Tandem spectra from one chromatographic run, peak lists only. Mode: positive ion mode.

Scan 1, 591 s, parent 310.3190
**>25%** 71.085	83.086	88.078	95.087	102.092	107.085	111.082	116.109	121.102	126.970	200.202

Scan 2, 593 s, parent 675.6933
**>25%** 321.316	338.342
**<25%** 67.058	80.947	83.086	97.100	111.081	111.119	114.093	121.102	125.131	128.108	135.117	142.123	149.133	153.129	163.150	254.249	303.305	304.311	322.320	339.346

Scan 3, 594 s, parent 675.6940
**>25%** 321.316	338.342
**<25%** 83.086	97.102	109.102	111.118	114.093	125.135	128.109	135.118	142.123	149.133	156.140	163.149	170.154	198.185	254.249	303.305	304.310	322.320	339.345	340.351

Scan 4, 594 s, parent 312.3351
**>25%** 74.063	83.085	88.077	97.101	102.093	116.108	125.099	130.123	131.126	168.049	237.107	242.245

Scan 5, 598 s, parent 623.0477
**>25%** 477.989	540.007	558.017
**<25%** 289.943	290.927	331.954	333.950	351.958	393.972	413.976	415.973	455.987	457.987	475.994	478.999	541.013	559.024

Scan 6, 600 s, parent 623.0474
**>25%** 477.990	540.006	558.016
**<25%** 269.939	331.955	351.959	393.972	413.975	415.970	455.990	457.984	475.994	478.987	541.010	559.023

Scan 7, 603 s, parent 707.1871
**>25%** 80.950	107.968	224.065	225.069	226.950	251.116	283.114	284.811	299.067	300.067	355.068	356.066	357.073	371.113	472.258	607.388

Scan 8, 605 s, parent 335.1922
**>25%** 69.070	81.071	83.086	85.102	93.072	95.087	97.065	97.102	100.076	107.087	109.102	111.082	114.092	121.102	135.117	149.132
**<25%** 86.060	111.118	123.117	125.099	163.148	296.333

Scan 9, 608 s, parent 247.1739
**>25%** 124.088
**<25%** 66.035	74.939	80.950	83.062	107.063	118.965	136.098	148.087

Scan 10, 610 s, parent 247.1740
**>25%** 124.087
**<25%** 66.034	76.934	80.949	83.060	107.061	125.091	148.089	165.118

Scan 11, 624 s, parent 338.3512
**>25%** 69.071	79.056	81.070	83.086	93.070	95.086	97.066	97.101	100.076	107.086	109.103	111.082	114.092	121.102	125.096	128.106	135.118
**<25%** 67.056	83.051	111.119	139.114	163.149

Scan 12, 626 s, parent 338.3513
**>25%** 69.070	71.086	79.055	81.070	83.087	93.072	95.086	97.065	97.102	100.077	107.086	109.103	111.082	111.118	114.092	121.102	135.118	139.113
**<25%** 67.055	86.061	128.109	149.133

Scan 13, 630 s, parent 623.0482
**>25%** 477.988	540.008
**<25%** 269.938	291.938	331.956	351.959	353.958	393.972	413.974	415.974	455.989	457.983	475.992	478.993	541.009	558.016	559.021

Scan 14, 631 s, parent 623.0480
**>25%** 477.990	540.007	558.017
**<25%** 287.948	351.961	393.971	413.981	415.971	455.986	457.986	475.996	478.985	541.014

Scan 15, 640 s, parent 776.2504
**>25%** 223.065	299.061	355.071	356.072	371.102	429.090
**<25%** 196.867	281.053	285.023	297.084	344.976	357.070	359.029	360.032	372.103	373.098	415.038	430.088	445.117	446.115	503.101	505.101

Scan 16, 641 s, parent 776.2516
**>25%** 223.063	299.065	355.072	356.072	357.068	371.101	429.091
**<25%** 167.055	224.066	239.095	281.053	285.014	297.082	300.066	358.073	359.032	372.102	373.102	415.033	430.084	445.123	446.116

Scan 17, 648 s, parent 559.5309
**>25%** 107.969	223.067	264.898	330.842	557.302

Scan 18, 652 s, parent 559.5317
**>25%** 80.949	107.969	181.081	184.886	197.084	198.864	239.102	284.815	315.153	520.264	557.492

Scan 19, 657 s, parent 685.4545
**>25%** 158.967	179.066	184.886	216.927	226.954	254.996	307.150	399.394	683.441

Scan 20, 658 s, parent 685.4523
**>25%** 216.925	218.919	267.119	291.159	365.184	683.539

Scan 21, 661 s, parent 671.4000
**>25%** 80.949	148.935	153.092	158.966	202.985	215.001	216.928	237.112	298.947	307.203	669.348	669.571

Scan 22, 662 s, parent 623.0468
**>25%** 477.991	540.005
**<25%** 80.950	125.992	267.941	329.960	393.970	413.977	415.973	455.989	457.984	475.995	541.005	558.018	559.017

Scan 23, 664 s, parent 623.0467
**>25%** 477.988	540.007
**<25%** 90.977	289.940	311.949	331.955	351.964	393.971	413.983	415.979	455.992	475.996	541.005	558.017

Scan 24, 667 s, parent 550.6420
**>25%** 90.980	211.944	216.927	237.110	242.846	351.186	436.969	493.278

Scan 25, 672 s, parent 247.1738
**>25%** 124.087
**<25%** 75.949	83.061	107.061	118.969	125.091	148.088	149.087

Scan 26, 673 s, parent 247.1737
**>25%** 124.088
**<25%** 66.034	83.061	107.062	116.968	125.090	135.972	148.087	149.092	165.113

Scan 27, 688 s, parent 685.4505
**>25%** 90.977	216.925	226.952	274.880	381.181	683.490
**<25%** 181.959	251.131	293.132	402.818	479.156	683.413

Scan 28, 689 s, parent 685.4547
**>25%** 163.000	216.924	226.954	243.945	277.112	683.615
**<25%** 191.083	287.087	351.215	355.079

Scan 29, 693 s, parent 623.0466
**>25%** 455.988	475.994	477.990	540.004	558.018
**<25%** 80.948	90.979	123.044	158.965	206.899	216.927	268.997	331.956	353.957	393.973	413.980	415.973	416.959	457.994	541.009	559.022	602.032

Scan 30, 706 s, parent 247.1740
**>25%** 124.087	148.087
**<25%** 66.035	76.937	83.061	107.062	125.092	165.115

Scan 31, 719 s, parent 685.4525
**>25%** 80.951	90.976	158.966	206.894	216.921	226.951	683.637
**<25%** 179.041	227.955

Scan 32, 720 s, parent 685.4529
**>25%** 158.965	200.957	216.920	218.920	226.953	243.026
**<25%** 355.191	603.968

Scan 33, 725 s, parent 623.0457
**>25%** 475.992	477.990	540.008	541.005	558.011
**<25%** 80.949	90.976	158.964	216.924	226.953	232.924	289.943	331.959	333.953	351.961	371.965	393.972	395.967	413.975	415.977	455.987	479.994

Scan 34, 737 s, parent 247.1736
**>25%** 124.088
**<25%** 66.034	83.061	107.061	125.091	148.088	149.095	165.112

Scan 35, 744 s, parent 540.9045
**>25%** 80.949	90.977	107.968	158.964	200.953	216.922	226.953
**<25%** 64.978	123.042	132.987	163.076	197.080	218.921	237.113	251.125	256.265	282.282	283.273	295.156	538.264	539.280	539.318

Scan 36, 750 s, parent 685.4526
**>25%** 158.964	216.924	218.919	226.954	352.898
**<25%** 178.983	189.015	206.890	209.077	344.864	450.926	683.355

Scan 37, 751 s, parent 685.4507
**>25%** 80.950	107.967	158.966	216.925	218.922	224.101	226.952	239.087	264.858	683.530

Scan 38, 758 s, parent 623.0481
**>25%** 226.954	475.999	477.988	540.004	558.015
**<25%** 80.950	90.977	148.986	158.964	200.954	216.924	218.923	274.938	290.937	331.957	351.956	393.975	413.982	415.977	455.987	476.996	541.011

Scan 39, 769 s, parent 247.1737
**>25%** 124.088
**<25%** 66.035	83.061	107.061	125.092	148.089	149.092	165.113

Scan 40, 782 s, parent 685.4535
**>25%** 90.979	158.966	216.925	218.920	226.952
**<25%** 206.894	254.944	280.894	282.895	284.912	284.959	580.445	582.330	683.535

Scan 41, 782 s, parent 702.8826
**>25%** 226.953
**<25%** 90.978	123.040	158.965	216.923	223.059	249.083	282.895	294.940	362.931	498.914

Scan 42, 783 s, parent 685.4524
**>25%** 90.977	158.965	216.923	218.921	226.951	342.868
**<25%** 200.954	206.894	208.895	227.961	254.829	352.902	354.903	362.933	410.867	411.005	412.848	602.989

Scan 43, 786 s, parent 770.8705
**>25%** 226.952	362.927	430.913
**<25%** 90.976	158.967	200.953	216.923	227.961	283.086	284.904	294.941	298.991	498.900	634.875

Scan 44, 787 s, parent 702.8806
**>25%** 226.953
**<25%** 90.977	158.965	200.955	227.955	294.937	295.943	362.925	363.919	430.916

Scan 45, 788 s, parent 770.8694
**>25%** 226.954	362.927	430.911
**<25%** 90.975	158.965	200.952	216.924	218.925	294.937	336.927	436.883	472.906	498.907	566.895

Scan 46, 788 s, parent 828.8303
**>25%** 226.952	352.896	362.926	420.886
**<25%** 90.979	158.963	200.955	216.924	218.923	243.945	284.907	294.939	326.899	354.896	412.203	422.887	430.916	488.873	490.865	556.856	624.844	825.656

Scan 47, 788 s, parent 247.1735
**>25%** 124.088
**<25%** 66.035	83.061	107.061	125.090	148.087	165.115

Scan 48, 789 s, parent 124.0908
**>25%** 77.040	79.055	106.066	107.072	120.081	121.088	122.096
**<25%** 64.928	80.057	91.056	92.051	93.069	95.053	104.051	105.047	111.066

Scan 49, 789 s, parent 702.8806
**>25%** 226.953
**<25%** 90.979	158.965	200.949	216.922	227.955	294.945	362.927	430.913

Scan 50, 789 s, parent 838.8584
**>25%** 226.952	362.928	430.913
**<25%** 90.976	158.967	216.925	232.897	294.942	295.940	336.926	363.940	431.913	498.904	499.886	566.887	634.879	635.872	694.837	702.851	808.746

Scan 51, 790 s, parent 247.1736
**>25%** 124.088
**<25%** 66.035	83.061	107.061	125.091	148.087	165.115

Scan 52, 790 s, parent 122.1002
**>25%** 77.040	79.054	106.066	107.073	120.082	122.097
**<25%** 66.047	78.037	80.052	81.072	91.049	92.049	93.057	94.065	95.049	104.051	105.045

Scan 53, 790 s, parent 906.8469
**>25%** 226.952	362.927	430.915	498.899
**<25%** 90.977	124.088	158.965	200.950	227.952	228.962	247.167	294.945	363.930	430.837	431.924	488.887	499.902	566.888	567.886	634.871	635.874	702.860

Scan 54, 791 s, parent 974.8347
**>25%** 226.953	362.926	430.914	498.903	566.889	702.861
**<25%** 158.964	174.939	200.952	294.939	363.927	364.937	431.920	432.939	562.902	567.888	568.900	588.797	608.890	634.872	770.838	838.843

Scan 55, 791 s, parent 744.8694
**>25%** 200.954	226.956	336.928	404.911
**<25%** 90.977	158.965	201.955	216.924	280.900	352.897	378.907	402.827	430.909	472.907	514.887	540.887	582.872

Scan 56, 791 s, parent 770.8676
**>25%** 226.953	362.930	430.916
**<25%** 90.978	158.965	227.955	228.955	294.943	427.878	431.913	498.902	566.883

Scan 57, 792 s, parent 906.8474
**>25%** 226.952	362.928	430.913	498.896
**<25%** 158.963	216.927	227.960	247.167	248.171	294.943	359.896	363.940	364.932	420.881	430.871	431.918	436.884	495.868	566.886	568.836	634.868	702.867

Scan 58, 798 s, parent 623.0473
**>25%** 477.989	540.005	558.016
**<25%** 289.946	331.957	351.960	393.970	413.978	415.973	455.989	457.986	475.991	541.009	559.013

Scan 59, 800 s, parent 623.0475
**>25%** 477.988	540.007	558.019
**<25%** 269.937	331.955	351.960	353.956	393.974	413.976	415.973	455.988	475.997	541.008

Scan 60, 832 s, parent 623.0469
**>25%** 477.990	540.006	558.016
**<25%** 331.956	351.959	393.971	413.976	415.971	455.989	457.986	475.993	541.009

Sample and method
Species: Homo sapiens
Instrument: maXis
Preparation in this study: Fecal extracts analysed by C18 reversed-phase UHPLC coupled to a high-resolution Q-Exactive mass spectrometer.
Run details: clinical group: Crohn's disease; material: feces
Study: IBD Severity Part 2 Human Samples
Keywords: Human, IBD, Fecal, Serum
